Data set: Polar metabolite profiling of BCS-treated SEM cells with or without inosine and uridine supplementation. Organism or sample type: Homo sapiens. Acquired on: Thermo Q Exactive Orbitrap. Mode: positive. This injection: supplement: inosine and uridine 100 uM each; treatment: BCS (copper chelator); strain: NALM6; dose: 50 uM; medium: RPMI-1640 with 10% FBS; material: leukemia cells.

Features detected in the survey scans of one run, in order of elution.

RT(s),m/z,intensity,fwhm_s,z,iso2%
262,417.996,4.1e5,60,-,-
262,206.102,1.3e5,39,-,-
262,290.268,6.3e4,10,-,-
263,132.106,2.4e5,17,-,-
263,138.055,1.1e5,24,-,-
263,548.503,1.1e5,13,-,-
263,614.482,8.7e4,7,-,-
263,362.156,7.4e4,7,-,-
264,413.968,7.2e5,83,-,-
264,138.043,1.6e5,14,-,-
264,413.023,1.3e5,43,-,-
264,142.063,1.1e5,10,-,-
264,251.046,8.6e4,10,-,-
266,205.126,1.8e5,25,-,-
266,138.122,1.4e5,23,-,-
266,242.284,9.8e4,13,-,-
266,294.115,9.0e4,21,-,-
266,328.109,8.6e4,21,-,-
266,771.567,8.3e4,11,-,-
266,90.219,7.9e4,45,-,-
267,132.097,3.1e5,15,-,-
267,144.175,2.0e5,21,-,-
267,71.939,1.6e5,8,-,-
267,230.066,7.7e4,8,-,-
268,164.143,1.4e5,80,-,-
269,380.964,2.3e5,77,-,-
269,814.972,2.1e5,74,-,-
269,174.040,1.2e5,14,-,-
269,90.547,9.7e4,13,-,-
269,780.587,8.1e4,11,-,-
269,404.309,6.1e4,8,-,-
270,173.128,3.4e5,44,-,-
270,142.050,3.1e5,15,-,-
270,701.557,1.0e5,11,-,-
270,800.614,7.2e4,16,-,-
270,179.126,7.0e4,15,-,-
271,785.503,1.3e5,15,-,-
271,200.184,8.9e4,9,-,-
271,147.080,8.7e4,21,-,-
271,216.159,7.0e4,16,-,-
272,89.995,4.2e5,22,-,-
272,132.143,2.4e5,6,-,-
272,150.128,2.2e5,47,-,-
272,71.939,1.7e5,15,-,-
272,266.088,1.3e5,23,-,-
272,188.128,1.0e5,13,-,-
272,213.123,8.8e4,14,-,-
272,577.413,8.7e4,17,-,-
272,815.972,7.7e4,10,-,-
272,120.044,7.6e4,17,-,-
272,355.111,5.3e4,8,-,-
274,414.238,3.6e5,10,-,-
274,144.065,1.8e5,49,-,-
274,139.075,1.1e5,22,-,-
274,242.175,1.0e5,11,-,-
274,248.149,1.0e5,21,-,-
274,376.260,6.7e4,6,-,-
275,413.775,4.3e5,11,1,-
275,697.451,1.8e5,15,-,-
275,118.081,1.6e5,6,-,-
275,368.264,8.7e4,10,-,-
275,368.315,7.3e4,15,-,-
276,430.001,3.2e5,55,-,-
277,414.059,2.4e5,11,-,-
277,193.090,2.3e5,29,-,-
277,492.985,1.2e5,34,-,-
277,118.121,7.8e4,7,-,-
278,118.081,2.9e5,5,-,-
278,290.058,1.4e5,8,-,-
278,407.000,1.1e5,10,-,-
278,149.071,1.0e5,10,-,-
278,203.055,6.6e4,5,-,-
279,132.097,4.1e5,20,-,-
279,396.979,3.2e5,37,-,-
279,431.093,2.6e5,13,-,-
279,810.006,1.6e5,8,-,-
279,129.066,1.1e5,17,-,-
280,413.951,2.8e5,9,-,-
280,741.980,1.7e5,15,-,-
280,416.100,1.4e5,18,-,-
280,132.092,9.6e4,8,-,-
280,202.180,9.2e4,9,-,-
280,90.547,8.9e4,7,-,-
280,155.045,8.3e4,6,-,-
282,260.076,1.2e5,32,-,-
283,118.094,1.5e5,15,-,-
283,215.066,1.5e5,15,-,-
283,132.111,1.3e5,14,-,-
283,230.065,1.2e5,14,-,-
283,124.039,1.2e5,26,-,-
283,87.093,9.0e4,9,-,-
284,118.081,5.7e5,8,-,-
284,535.091,3.1e5,16,-,-
284,86.098,3.1e5,8,-,-
284,245.076,2.0e5,13,-,-
284,182.048,1.8e5,33,-,-
284,763.490,1.6e5,17,-,-
284,170.096,1.4e5,43,-,-
284,120.093,1.4e5,15,-,-
285,415.097,7.1e5,15,-,-
285,118.090,6.1e5,17,-,-
285,118.053,3.9e5,13,-,-
285,141.066,3.3e5,15,-,-
285,118.092,2.8e5,14,-,-
285,108.044,2.4e5,20,-,-
285,438.060,2.4e5,10,-,-
285,103.039,1.3e5,36,-,-
286,231.097,6.1e5,34,-,-
286,228.098,3.1e5,9,-,-
286,133.099,2.9e5,25,-,-
286,534.400,2.2e5,15,-,-
286,256.175,2.1e5,54,-,-
286,91.107,1.7e5,43,-,-
286,760.960,1.4e5,16,-,-
286,180.146,1.4e5,37,-,-
286,815.696,1.3e5,82,-,-
286,220.123,9.3e4,20,-,-
287,138.116,9.8e5,22,-,-
287,219.097,9.1e5,67,-,-
287,162.076,6.4e5,15,-,-
287,144.982,5.9e5,90,-,-
287,301.048,5.3e5,15,-,-
287,283.038,5.1e5,29,-,-
287,132.142,3.5e5,10,-,-
287,697.450,2.0e5,5,2,-
287,517.421,1.7e5,17,-,-
287,526.022,1.7e5,7,-,-
287,132.063,1.7e5,9,-,-
287,388.253,1.6e5,33,-,-
287,314.146,1.5e5,24,-,-
287,651.398,1.4e5,16,-,-
287,468.389,1.4e5,28,-,-
287,188.092,1.4e5,21,-,-
287,567.062,1.4e5,16,-,-
287,294.115,1.3e5,82,-,-
287,275.076,1.2e5,11,-,-
287,375.285,1.1e5,7,-,-
287,179.064,1.1e5,37,-,-
289,560.045,6.8e5,14,1,-
289,114.066,6.5e5,23,-,-
289,443.040,3.8e5,15,-,-
289,562.342,3.0e5,18,-,-
289,287.087,2.6e5,22,-,-
289,289.072,2.4e5,24,-,-
289,459.069,2.3e5,21,-,-
289,750.540,2.1e5,28,-,-
289,394.170,1.7e5,9,-,-
289,719.464,1.7e5,14,2,-
289,556.105,1.6e5,11,-,-
289,102.091,1.5e5,74,-,-
289,90.547,1.4e5,6,-,-
289,87.399,1.4e5,23,-,-
289,84.620,1.4e5,17,-,-
289,696.436,1.2e5,17,-,-
289,188.055,1.2e5,15,-,-
289,786.005,1.2e5,10,-,-
289,808.019,1.0e5,16,-,-
289,296.097,9.6e4,7,-,-
289,87.623,9.3e4,31,-,-
290,118.091,6.1e5,18,-,-
290,606.369,3.9e5,16,-,-
290,604.353,3.3e5,25,-,-
290,716.433,3.2e5,7,2,-
290,474.009,2.9e5,20,-,-
290,584.356,2.8e5,18,2,-
290,748.578,2.2e5,31,-,-
290,225.087,1.6e5,24,-,-
290,835.602,1.4e5,13,-,-
290,80.049,1.1e5,23,-,-
290,752.514,1.1e5,17,-,-
290,141.123,1.1e5,11,-,-
290,443.272,1.1e5,14,-,-
290,370.279,1.1e5,16,-,-
291,672.408,3.6e5,18,2,-
291,692.404,3.1e5,25,-,-
291,628.883,2.5e5,20,-,-
291,470.068,2.3e5,9,-,-
291,782.472,2.0e5,18,-,-
291,608.384,1.9e5,22,-,-
291,738.948,1.6e5,28,-,-
291,780.456,1.5e5,21,-,-
291,227.102,1.5e5,47,-,-
291,371.315,1.4e5,115,-,-
291,190.107,1.4e5,46,-,-
291,780.552,1.1e5,22,-,-
291,649.382,1.1e5,14,-,-
291,748.613,9.0e4,15,-,-
292,450.932,3.4e5,23,-,-
292,813.682,2.9e5,68,-,-
292,71.939,2.5e5,16,-,-
292,736.431,2.4e5,26,-,-
292,119.085,2.1e5,23,-,-
292,444.033,1.9e5,20,-,-
292,811.666,1.8e5,28,-,-
292,84.620,1.6e5,24,-,-
292,730.537,1.6e5,16,-,-
292,720.551,1.4e5,60,-,-
292,251.046,1.2e5,55,-,-
292,113.071,9.5e4,7,-,-
293,650.395,4.2e5,15,2,-
